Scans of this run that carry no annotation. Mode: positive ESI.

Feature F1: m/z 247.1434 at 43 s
m/z I
247.142 71
188.076 43
188.068 100
185.006 9
146.055 9
91.053 9
60.081 9
59.061 9

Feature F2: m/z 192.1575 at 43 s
m/z I
192.160 100
192.156 53
174.141 15
160.052 8
156.133 15
146.065 8
134.112 8
133.069 15
133.059 8
119.068 8
117.087 8
116.081 8
102.061 8
98.101 8
82.034 8
82.024 8
79.056 8
73.073 8
73.068 8

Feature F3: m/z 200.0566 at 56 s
m/z I
200.056 29
159.037 19
159.031 33
158.997 43
158.987 14
140.965 14
140.002 100
98.976 76
98.973 48
98.970 19

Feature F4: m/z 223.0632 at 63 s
m/z I
223.061 100
207.036 78
207.032 83
207.024 28
181.986 11
177.056 11
164.922 11
149.020 28
102.968 11

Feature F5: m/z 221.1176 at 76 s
m/z I
221.121 45
221.114 100
165.089 11
165.056 11
162.010 11
62.982 11
57.072 5

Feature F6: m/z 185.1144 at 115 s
m/z I
185.116 100
144.054 9
143.994 9
126.088 9
84.080 14
57.071 5

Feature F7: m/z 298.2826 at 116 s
m/z I
298.282 100
266.263 35
266.249 15
256.969 20
256.965 20
256.956 10
248.243 20
248.239 10

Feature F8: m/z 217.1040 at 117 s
m/z I
217.105 100
217.101 43
158.024 17
158.012 57
158.003 13
157.024 9
133.980 9
129.130 9
111.114 9
98.980 17

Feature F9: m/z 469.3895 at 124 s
m/z I
469.388 100
433.356 28
415.352 46
415.344 28
367.358 28
309.237 18

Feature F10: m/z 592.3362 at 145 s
m/z I
592.338 100
592.331 100
575.479 18
574.470 18
520.320 9
512.415 18
104.107 9

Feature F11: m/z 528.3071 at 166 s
m/z I
528.306 100
528.300 70
184.077 30
184.070 30

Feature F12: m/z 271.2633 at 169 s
m/z I
271.261 100
253.211 10
159.134 10
149.134 5
103.080 10
81.068 5
69.078 5

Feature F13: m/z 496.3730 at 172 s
m/z I
494.806 28
478.329 79
184.074 100
104.108 41

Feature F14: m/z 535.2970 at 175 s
m/z I
535.299 100
500.776 14
117.160 6
104.111 6

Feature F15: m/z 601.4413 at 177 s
m/z I
601.444 100
601.434 78
599.564 11
592.919 11
541.315 11
519.324 22
519.311 17

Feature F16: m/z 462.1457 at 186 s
m/z I
462.153 60
462.147 100
445.121 65
445.115 75
445.097 25
429.099 20
429.082 25
341.020 15

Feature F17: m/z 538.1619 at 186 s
m/z I
538.164 86
538.154 100
521.155 14
521.133 14
521.123 9
505.089 9
281.047 9
148.077 4

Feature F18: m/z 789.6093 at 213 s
m/z I
789.615 81
789.607 100
737.989 5
736.900 5
730.134 5
727.990 5
727.723 5
715.555 5
710.820 5
705.792 5
705.034 5
697.018 5
683.790 5
666.255 5
665.814 5
622.441 5

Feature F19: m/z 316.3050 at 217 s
m/z I
316.306 100
307.798 10
305.929 10
304.912 10
301.836 10
299.340 10
299.293 70
299.283 40
267.262 20
256.962 40
57.076 10

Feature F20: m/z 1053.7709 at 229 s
m/z I
1053.780 73
1053.767 100
991.993 6
991.690 6
979.957 6
960.684 6
931.973 6
931.899 6
931.628 6
589.707 6
89.062 6

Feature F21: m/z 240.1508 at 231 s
m/z I
198.084 64
181.165 64
180.989 64
127.083 100
85.040 64
84.088 64

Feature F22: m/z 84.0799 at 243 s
m/z I
84.085 64
84.081 100
84.079 68
84.054 16
84.048 8

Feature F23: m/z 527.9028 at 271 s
m/z I
527.907 100
527.897 92
519.394 29
519.381 17
89.059 4

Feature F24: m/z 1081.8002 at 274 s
m/z I
1081.804 100
1081.790 52
1022.077 3
221.124 2

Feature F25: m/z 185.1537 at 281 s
m/z I
185.156 100
167.973 39
157.104 39
84.080 39
60.084 20

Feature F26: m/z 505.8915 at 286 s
m/z I
505.897 52
505.888 100
497.876 8
497.394 16
497.385 28
497.375 24
497.366 20
496.871 8

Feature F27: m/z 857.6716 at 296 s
m/z I
857.681 59
857.673 64
857.660 100
816.640 4
804.444 4
797.938 4
796.573 4
796.139 4
735.315 4
733.914 4

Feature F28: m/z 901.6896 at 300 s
m/z I
901.692 100
901.684 87
842.030 6
841.854 6
841.789 6
840.924 6
840.707 6
840.658 6
814.180 6
808.715 6
808.490 6
797.974 6
795.936 6
393.209 6

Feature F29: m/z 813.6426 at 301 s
m/z I
813.633 100
312.903 7

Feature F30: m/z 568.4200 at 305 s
m/z I
568.423 84
568.416 100
551.446 33
550.418 51
204.141 33
89.060 16

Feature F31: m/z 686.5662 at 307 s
m/z I
686.567 100
686.560 58
669.307 6
626.165 6
624.900 6
391.276 6
279.164 6

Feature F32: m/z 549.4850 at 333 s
m/z I
549.487 100
549.481 100
540.903 23

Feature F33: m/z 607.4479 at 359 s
m/z I
607.456 100
607.442 90
589.456 10
556.408 5
554.959 5
547.978 5
547.231 5
546.072 5
545.798 5
531.419 5
530.270 5
522.277 5
503.933 5
483.981 5
483.823 5
464.241 5
405.014 5
329.159 5
184.106 5
104.105 5

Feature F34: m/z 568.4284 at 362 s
m/z I
568.434 79
568.427 100
551.447 16
476.368 16
476.356 26
147.125 5

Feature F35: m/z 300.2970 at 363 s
m/z I
300.293 28
297.904 5
293.177 5
286.940 5
283.187 33
283.178 100
283.171 55
283.164 33
240.995 11
177.109 11
151.097 11
133.092 17
133.087 11
89.061 11

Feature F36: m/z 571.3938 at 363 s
m/z I
571.402 100
571.392 61
569.647 39
563.439 61
563.405 39
562.909 61
536.467 61

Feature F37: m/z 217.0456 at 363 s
m/z I
217.044 50
175.983 16
158.017 75
158.014 100
158.010 75
158.007 58
155.067 16
98.973 16

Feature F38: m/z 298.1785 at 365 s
m/z I
298.177 61
282.061 20
281.179 20
281.153 20
281.111 20
280.284 20
269.801 20
266.255 39
266.251 100
266.242 39
256.966 61
248.240 80
248.236 39
240.170 39

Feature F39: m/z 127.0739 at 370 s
m/z I
127.078 63
127.073 100
110.021 5
109.037 10
98.102 10
85.041 27
84.994 5
84.080 5
84.055 5
83.088 5
82.067 5
81.072 10
81.035 5
69.037 21
57.070 5
55.056 5

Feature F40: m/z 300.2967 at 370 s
m/z I
300.301 15
283.271 10
283.240 5
283.221 5
283.180 65
283.173 100
283.168 60
177.113 10
133.087 10

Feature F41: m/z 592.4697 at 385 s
m/z I
592.475 50
592.469 100
533.125 5
530.170 5
512.757 5
491.148 5
467.795 5
387.245 5
247.204 5

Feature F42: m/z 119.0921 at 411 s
m/z I
119.091 100
91.056 89
91.052 55
87.099 11
86.096 11
79.067 11
79.058 22
73.086 11
65.050 11
60.075 11
60.056 11
60.047 11
59.073 11

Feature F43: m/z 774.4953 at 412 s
m/z I
774.506 100
774.490 74
670.832 8
223.083 4

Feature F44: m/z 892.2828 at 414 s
m/z I
892.285 79
892.277 100
59.069 5

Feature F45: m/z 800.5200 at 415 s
m/z I
800.530 100
800.518 93
749.653 6
747.839 6
747.384 6
741.447 6
741.182 6
738.937 6
738.802 6
555.878 6
303.201 6

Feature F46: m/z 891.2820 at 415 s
m/z I
891.294 100
891.281 94
798.126 6
786.311 6
786.192 6
59.059 6

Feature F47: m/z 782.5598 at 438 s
m/z I
782.569 81
782.561 100
778.546 19
778.527 9
184.073 5

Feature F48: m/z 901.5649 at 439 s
m/z I
901.569 90
901.557 82
884.554 25
884.537 37
884.520 37
884.511 29
624.519 41
624.512 67
624.505 56
624.498 100
624.491 48
623.496 18

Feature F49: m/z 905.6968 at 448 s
m/z I
905.703 100
905.686 55
875.004 11
830.566 11

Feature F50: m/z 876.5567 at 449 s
m/z I
876.564 100
876.547 45
859.538 22
859.526 28
599.498 33
599.491 28

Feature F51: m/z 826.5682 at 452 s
m/z I
826.567 100
809.502 16
549.514 12
549.494 19
549.487 23
549.477 16
549.467 16

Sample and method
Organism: Homo sapiens
Study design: Plasma lipidomics of women with cervical intraepithelial neoplasia grades 1 and 2/3, cervical cancer, and healthy controls. The study asks how plasma lipids change along progression from normal to precancer to cancer.
Preparation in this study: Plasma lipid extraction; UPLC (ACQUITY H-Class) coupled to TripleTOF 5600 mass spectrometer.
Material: plasma
Study: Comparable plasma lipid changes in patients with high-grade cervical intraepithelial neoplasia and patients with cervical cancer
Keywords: Cervical cancer, Lipid metabolism
Accession: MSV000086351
